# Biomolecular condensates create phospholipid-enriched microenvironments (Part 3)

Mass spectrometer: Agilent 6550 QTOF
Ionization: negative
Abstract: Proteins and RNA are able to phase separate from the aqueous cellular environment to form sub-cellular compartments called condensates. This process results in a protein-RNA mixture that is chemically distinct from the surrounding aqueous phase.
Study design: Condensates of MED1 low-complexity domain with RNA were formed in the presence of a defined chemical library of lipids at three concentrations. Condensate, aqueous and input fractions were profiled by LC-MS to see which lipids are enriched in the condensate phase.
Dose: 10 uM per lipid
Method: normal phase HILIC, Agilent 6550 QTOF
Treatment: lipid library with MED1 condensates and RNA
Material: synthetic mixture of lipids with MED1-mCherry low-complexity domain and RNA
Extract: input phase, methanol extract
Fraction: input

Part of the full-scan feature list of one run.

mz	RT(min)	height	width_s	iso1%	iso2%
329.156	1.92	2.9e4	30	-	-
955.972	1.92	2.8e4	58	-	-
649.070	1.92	2.7e4	30	-	-
198.996	1.92	2.6e4	7	-	-
255.031	1.92	2.5e4	11	-	-
335.042	1.92	2.5e4	13	-	-
445.061	1.92	2.3e4	10	-	-
295.036	1.92	2.1e4	9	-	-
227.024	1.92	2.1e4	8	-	-
283.264	1.94	3.0e4	9	-	-
225.007	1.94	2.6e4	15	-	-
317.027	1.95	3.8e4	14	-	-
371.162	1.95	1.9e4	12	-	-
236.129	1.97	3.6e4	35	-	-
223.024	1.97	2.5e4	19	-	-
207.139	1.97	2.4e4	19	-	-
273.129	1.97	2.2e4	17	-	-
191.002	1.97	2.0e4	16	-	-
245.103	1.97	1.9e4	6	-	-
234.992	1.98	2.8e4	42	-	-
435.081	1.98	2.6e4	8	-	-
306.181	1.98	2.3e4	12	-	-
237.149	1.98	2.1e4	7	-	-
308.184	1.98	1.8e4	11	-	-
253.145	2.00	3.5e4	53	-	-
340.046	2.00	3.1e4	40	-	-
182.022	2.00	2.8e4	12	-	-
508.053	2.00	2.0e4	8	-	-
313.238	2.02	2.3e4	43	-	-
329.032	2.02	2.1e4	12	-	-
391.009	2.03	3.2e4	27	-	-
272.106	2.03	2.7e4	37	-	-
263.013	2.03	2.6e4	19	-	-
289.256	2.03	2.6e4	8	-	-
289.263	2.05	2.6e4	16	-	-
470.367	2.05	2.4e4	12	-	-
222.951	2.05	2.1e4	12	-	-
162.983	2.05	2.1e4	18	-	-
144.992	2.05	2.0e4	18	-	-
346.160	2.07	2.2e4	50	-	-
